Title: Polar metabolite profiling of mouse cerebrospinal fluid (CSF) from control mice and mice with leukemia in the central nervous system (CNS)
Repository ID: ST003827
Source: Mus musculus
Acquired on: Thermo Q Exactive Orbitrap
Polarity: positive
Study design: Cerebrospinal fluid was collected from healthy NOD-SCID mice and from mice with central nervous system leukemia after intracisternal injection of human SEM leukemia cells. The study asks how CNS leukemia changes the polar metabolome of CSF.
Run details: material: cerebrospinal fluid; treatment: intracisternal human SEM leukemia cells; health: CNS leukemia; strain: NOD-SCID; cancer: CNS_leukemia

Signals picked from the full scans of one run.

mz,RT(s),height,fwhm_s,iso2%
238.657,486,7.2e5,16,-
104.078,486,6.3e5,17,-
317.170,486,4.9e5,14,-
195.113,486,4.6e5,29,-
158.092,486,4.0e5,21,-
311.144,486,3.9e5,6,-
181.116,486,3.2e5,25,-
172.096,486,3.2e5,32,-
117.138,486,2.5e5,14,-
196.144,487,2.4e6,35,-
265.111,487,2.2e6,35,-
190.131,487,8.8e5,27,-
389.118,487,8.1e5,25,-
208.045,487,6.5e5,52,-
165.059,487,2.8e5,27,-
317.048,487,2.7e5,8,-
253.081,487,2.1e5,8,-
329.061,489,1.9e6,11,-
104.103,489,1.6e6,16,-
140.118,489,1.0e6,21,-
398.130,489,9.5e5,13,-
105.104,489,8.6e5,17,-
104.112,489,7.7e5,19,-
104.135,489,6.9e5,14,-
194.056,489,6.3e5,14,-
339.139,489,5.6e5,16,-
267.118,489,5.2e5,25,-
164.067,489,4.9e5,40,-
230.027,489,4.8e5,22,-
406.133,489,4.4e5,46,-
135.076,489,3.9e5,25,-
402.101,489,2.8e5,11,-
262.128,491,1.4e6,21,-
144.982,491,1.3e6,46,-
408.179,491,1.2e6,22,-
255.097,491,9.4e5,32,-
122.093,491,7.9e5,14,-
288.191,491,7.3e5,21,-
127.039,491,6.9e5,19,-
354.139,491,4.6e5,24,-
318.128,491,3.6e5,11,-
194.066,491,3.4e5,8,-
281.134,492,3.0e5,8,-
237.079,492,3.0e5,11,-
186.039,494,1.3e6,67,-
299.123,494,7.2e5,22,-
253.102,494,6.4e5,24,-
360.139,494,6.3e5,25,-
144.138,494,6.0e5,65,-
271.092,495,1.6e6,38,-
316.102,495,1.6e6,21,-
230.149,495,1.0e6,43,-
248.124,495,4.1e5,14,-
253.110,495,3.6e5,16,-
391.086,495,3.5e5,40,-
175.079,495,2.9e5,17,-
157.049,495,2.7e5,13,-
240.107,497,2.8e6,11,-
300.164,497,1.5e6,13,-
287.123,497,6.4e5,73,-
287.075,497,5.3e5,25,-
307.112,497,3.7e5,16,-
212.212,497,3.3e5,24,-
255.107,497,2.6e5,10,-
122.118,498,1.1e6,19,-
211.107,498,8.6e5,30,-
86.096,498,7.4e5,22,-
286.103,498,7.3e5,17,-
123.040,498,5.9e5,51,-
305.134,498,5.4e5,35,-
340.123,498,3.5e5,32,-
277.089,498,3.4e5,13,-
166.053,500,2.7e6,13,-
213.098,500,2.2e6,336,-
224.076,500,1.8e6,13,-
306.117,500,9.3e5,59,-
163.079,500,6.8e5,40,-
157.097,500,6.7e5,24,-
338.144,500,6.2e5,19,-
237.108,500,5.9e5,38,-
92.070,500,5.7e5,14,-
275.159,500,5.5e5,11,-
316.113,500,4.7e5,46,-
344.097,500,4.5e5,38,-
226.081,500,3.8e5,14,-
376.026,500,3.8e5,21,-
157.133,500,3.7e5,40,-
269.076,500,3.7e5,14,-
335.108,500,3.6e5,19,-
335.144,500,3.0e5,17,-
244.128,500,2.9e5,11,-
172.067,502,2.8e6,11,-
287.183,502,2.7e6,17,-
301.102,502,2.5e6,24,-
289.150,502,9.5e5,11,-
284.133,502,8.0e5,21,-
130.159,502,7.9e5,75,-
239.102,502,7.6e5,57,-
284.196,502,6.0e5,48,-
378.138,502,5.7e5,13,-
249.144,502,5.3e5,13,-
149.023,502,5.1e5,46,-
261.144,502,5.0e5,16,-
316.064,502,4.1e5,22,-
351.139,502,3.7e5,14,-
384.091,502,3.7e5,21,-
393.149,502,3.6e5,32,-
382.133,502,3.5e5,38,-
297.107,502,3.1e5,27,-
286.091,503,9.3e5,38,-
258.097,503,9.1e5,16,-
179.137,503,8.7e5,32,-
342.201,503,6.7e5,11,-
343.160,503,5.6e5,13,-
200.103,503,4.9e5,25,-
234.077,503,3.9e5,10,-
258.144,503,3.9e5,21,-
171.149,503,3.5e5,49,-
323.144,503,3.3e5,29,-
230.113,505,1.2e6,38,-
247.128,505,1.1e6,13,-
303.118,505,8.4e5,57,-
289.102,505,7.7e5,52,-
168.076,505,5.9e5,21,-
413.081,505,5.3e5,8,-
168.113,505,4.8e5,17,-
318.201,505,4.7e5,35,-
353.222,505,4.7e5,32,-
257.048,505,4.5e5,17,-
186.196,505,3.9e5,27,-
380.238,505,3.9e5,10,-
418.254,505,3.6e5,30,-
210.123,505,3.2e5,25,-
294.144,505,2.8e5,11,-
204.063,506,2.0e6,14,-
203.055,506,1.9e6,10,-
291.118,506,1.1e6,55,-
347.088,506,1.0e6,10,-
156.048,506,9.1e5,19,-
81.045,506,7.5e5,206,-
331.545,506,6.1e5,10,-
74.098,506,6.0e5,16,-
266.123,506,6.0e5,11,-
176.128,506,5.4e5,17,-
393.757,506,5.3e5,13,-
221.065,506,5.1e5,10,-
417.233,506,5.0e5,14,-
375.083,506,4.8e5,6,-
114.111,506,4.4e5,43,-
243.047,506,4.4e5,14,-
390.102,506,3.0e5,27,-
123.055,508,1.8e6,17,-
174.087,508,1.8e6,17,-
149.034,508,1.5e6,13,-
257.113,508,6.7e5,25,-
260.160,508,4.9e5,21,-
155.010,508,4.2e5,6,-
132.102,508,3.5e5,29,-
247.057,510,1.9e6,11,-
203.076,510,1.8e6,13,-
109.040,510,9.8e5,14,-
216.050,510,7.6e5,17,-
203.079,510,7.5e5,10,-
293.134,510,6.0e5,46,-
268.081,510,5.2e5,14,-
336.128,510,4.6e5,48,-
172.116,510,4.3e5,48,-
283.092,510,3.8e5,19,-
208.071,510,3.6e5,6,-
127.050,511,1.0e6,25,-
241.129,511,8.5e5,13,-
186.053,511,7.5e5,14,-
185.064,511,5.9e5,10,-
201.639,511,5.8e5,6,-
202.989,511,5.7e5,11,-
124.063,511,5.3e5,30,-
247.139,511,4.8e5,13,-
278.134,511,4.5e5,8,-
328.103,511,3.9e5,24,-
319.004,513,2.0e6,14,-
321.165,513,1.5e6,14,-
196.060,513,1.4e6,21,-
359.107,513,9.6e5,32,-
163.050,513,5.3e5,11,-
72.044,513,5.2e5,38,-
235.128,513,3.5e5,11,-
233.065,513,3.2e5,17,-
345.092,513,3.0e5,16,-
323.012,514,2.2e6,14,-
181.061,514,1.7e6,11,-
305.097,514,1.1e6,25,-
103.039,514,7.5e5,16,-
241.081,514,7.5e5,30,-
342.048,514,5.7e5,10,-
314.053,514,5.6e5,8,-
307.113,514,5.0e5,8,-
233.149,514,4.2e5,14,-
270.118,516,3.0e6,11,-
276.071,516,2.5e6,48,-
143.045,516,2.2e6,10,-
230.065,516,2.2e6,25,-
264.107,516,2.0e6,48,-
114.055,516,2.0e6,81,-
158.045,516,1.5e6,57,-
304.102,516,1.2e6,67,-
315.080,516,8.9e5,19,-
275.123,516,8.4e5,24,-
377.118,516,8.1e5,38,-
175.071,516,7.9e5,25,-
248.095,516,4.4e5,10,-
146.045,517,2.5e6,21,-
216.086,517,2.2e6,41,-
160.060,517,1.9e6,29,-
183.076,517,1.8e6,21,-
244.081,517,1.7e6,27,-
184.108,517,1.6e6,27,-
334.112,517,1.5e6,48,-
320.097,517,1.5e6,17,-
218.065,517,1.5e6,59,-
360.092,517,1.4e6,21,-
276.107,517,1.3e6,16,-
239.066,517,1.2e6,41,-
392.118,517,1.2e6,43,-
188.055,517,1.1e6,22,-
319.113,517,1.1e6,48,-
361.171,517,1.0e6,11,-
153.066,517,9.1e5,71,-
223.092,517,9.0e5,14,-
258.060,517,8.7e5,55,-
331.113,517,8.6e5,32,-
299.087,517,8.4e5,29,-
306.202,517,8.3e5,13,-
170.081,517,8.2e5,29,-
87.044,517,8.1e5,19,-
286.055,517,6.1e5,17,-
347.108,517,5.6e5,55,-
452.139,517,5.4e5,21,-
303.048,517,5.3e5,11,-
117.018,517,4.8e5,51,-
182.044,517,4.6e5,13,-
348.128,517,4.1e5,49,-
202.090,517,3.7e5,24,-
170.128,517,3.1e5,14,-
172.060,519,2.5e6,81,-
168.065,519,2.2e6,17,-
147.076,519,2.0e6,11,-
326.088,519,1.4e6,22,-
363.091,519,1.4e6,21,-
278.124,519,1.2e6,14,-
294.117,519,1.2e6,29,-
319.076,519,1.0e6,13,-
285.107,519,8.8e5,49,-
322.076,519,8.8e5,21,-
304.065,519,8.3e5,27,-
204.050,519,7.9e5,19,-
263.123,519,7.8e5,35,-
179.081,519,7.3e5,32,-
349.075,519,7.2e5,11,-
226.070,519,6.7e5,40,-
335.107,519,6.5e5,30,-
343.113,519,6.5e5,24,-
329.097,519,6.3e5,36,-
374.107,519,5.8e5,46,-
375.091,519,5.6e5,11,-
338.097,519,5.5e5,16,-
291.154,519,5.2e5,13,-
422.128,519,5.1e5,30,-
315.070,519,4.8e5,36,-
376.134,519,4.5e5,48,-
330.129,519,4.2e5,21,-
357.080,519,4.1e5,21,-
273.071,519,3.9e5,9,-
368.118,519,3.5e5,17,-
333.092,519,3.2e5,10,-
257.065,521,2.2e6,11,-
86.060,521,1.9e6,21,-
333.081,521,1.6e6,11,-
150.055,521,1.6e6,16,-
131.118,521,1.5e6,19,-
114.091,521,1.3e6,25,-
407.081,521,1.2e6,24,-
352.123,521,1.2e6,62,-
166.097,521,1.1e6,30,-
318.081,521,1.1e6,17,-
246.060,521,9.4e5,17,-
380.118,521,9.0e5,44,-
324.128,521,8.9e5,22,-
346.124,521,8.2e5,14,-
394.133,521,8.0e5,30,-
85.028,521,8.0e5,46,-
270.108,521,7.6e5,25,-
305.086,521,7.4e5,13,-
315.118,521,6.8e5,13,-
312.128,521,6.0e5,40,-
358.123,521,5.7e5,48,-
191.081,521,5.6e5,19,-
404.118,521,5.6e5,40,-
361.075,521,4.2e5,8,-
110.024,521,4.2e5,16,-
209.085,521,3.7e5,16,-
337.123,521,3.7e5,8,-
207.097,522,1.1e6,36,-
192.065,522,1.0e6,19,-
112.039,522,9.9e5,40,-
218.102,522,5.9e5,51,-
210.060,522,5.2e5,8,-
140.070,522,5.0e5,33,-
329.133,522,4.7e5,40,-
269.065,522,4.7e5,9,-
170.044,522,4.6e5,52,-
241.118,522,4.4e5,9,-
228.050,522,3.9e5,16,-
351.157,524,3.0e6,17,-
280.102,524,2.9e6,24,-
173.055,524,2.5e6,21,-
174.039,524,1.7e6,16,-
246.144,524,1.7e6,14,-
214.090,524,1.7e6,25,-
256.081,524,1.6e6,63,-
304.113,524,1.5e6,16,-
246.097,524,1.4e6,57,-
354.082,524,1.1e6,22,-
342.119,524,8.4e5,8,-
314.085,524,8.1e5,25,-
333.128,524,7.9e5,54,-
328.113,524,7.8e5,14,-
156.085,524,6.0e5,62,-
390.102,524,5.2e5,11,-
230.027,524,5.2e5,16,-
190.034,524,5.1e5,68,-
194.084,524,4.9e5,13,-
376.123,524,3.9e5,59,-
191.066,525,2.9e6,24,-
147.028,525,2.2e6,13,-
288.070,525,1.4e6,19,-
390.059,525,1.3e6,16,-
72.055,525,7.5e5,10,-
286.139,525,7.3e5,25,-
344.097,525,7.3e5,27,-
185.044,525,7.1e5,25,-
326.107,525,6.7e5,38,-
292.113,525,4.6e5,22,-
195.061,525,4.4e5,32,-
244.092,525,3.5e5,11,-
172.097,527,1.9e6,11,-
352.103,527,9.7e5,6,-
346.112,527,6.8e5,35,-
352.086,527,6.6e5,29,-
345.079,527,6.6e5,17,-
129.018,527,5.9e5,8,-
382.133,527,5.4e5,17,-
278.178,527,4.5e5,13,-
260.076,529,2.6e6,52,-
501.155,529,1.6e6,10,-
206.066,529,1.5e6,13,-
349.123,529,1.1e6,22,-
317.097,529,1.1e6,36,-
288.107,529,7.4e5,59,-
197.044,529,5.7e5,16,-
124.087,529,5.4e5,11,-
303.081,529,4.5e5,57,-
366.102,529,4.2e5,17,-
336.052,530,2.1e6,14,-
78.067,530,2.0e6,10,-
442.058,530,1.9e6,8,-
393.049,530,1.8e6,10,-
218.113,530,1.1e6,25,-
450.047,530,1.1e6,14,-
316.204,530,8.0e5,25,-
389.055,530,8.0e5,8,-
287.075,530,7.9e5,40,-
355.170,530,7.5e5,10,-
240.096,530,7.5e5,30,-
267.090,530,7.4e5,14,-
124.073,530,6.0e5,6,-
403.097,530,5.6e5,40,-
261.071,530,5.2e5,21,-
146.980,532,2.8e6,22,-
501.053,532,2.7e6,11,-
497.059,532,2.5e6,11,-
719.056,532,2.5e6,11,-
107.065,532,2.5e6,13,-
343.164,532,2.3e6,11,-
448.049,532,2.0e6,11,-
87.079,532,1.9e6,11,-
342.043,532,1.6e6,11,-
87.055,532,1.4e6,11,-
285.046,532,1.4e6,10,-
391.052,532,1.2e6,11,-
151.086,532,1.1e6,21,-
154.050,532,1.1e6,43,-
503.050,532,1.1e6,8,-
113.034,532,9.4e5,10,-
283.049,532,8.2e5,10,-
95.060,532,7.9e5,70,-
261.144,532,7.4e5,10,-
287.087,532,7.3e5,84,-
279.090,532,6.3e5,33,-
389.070,532,4.8e5,21,-
266.105,532,4.7e5,19,-
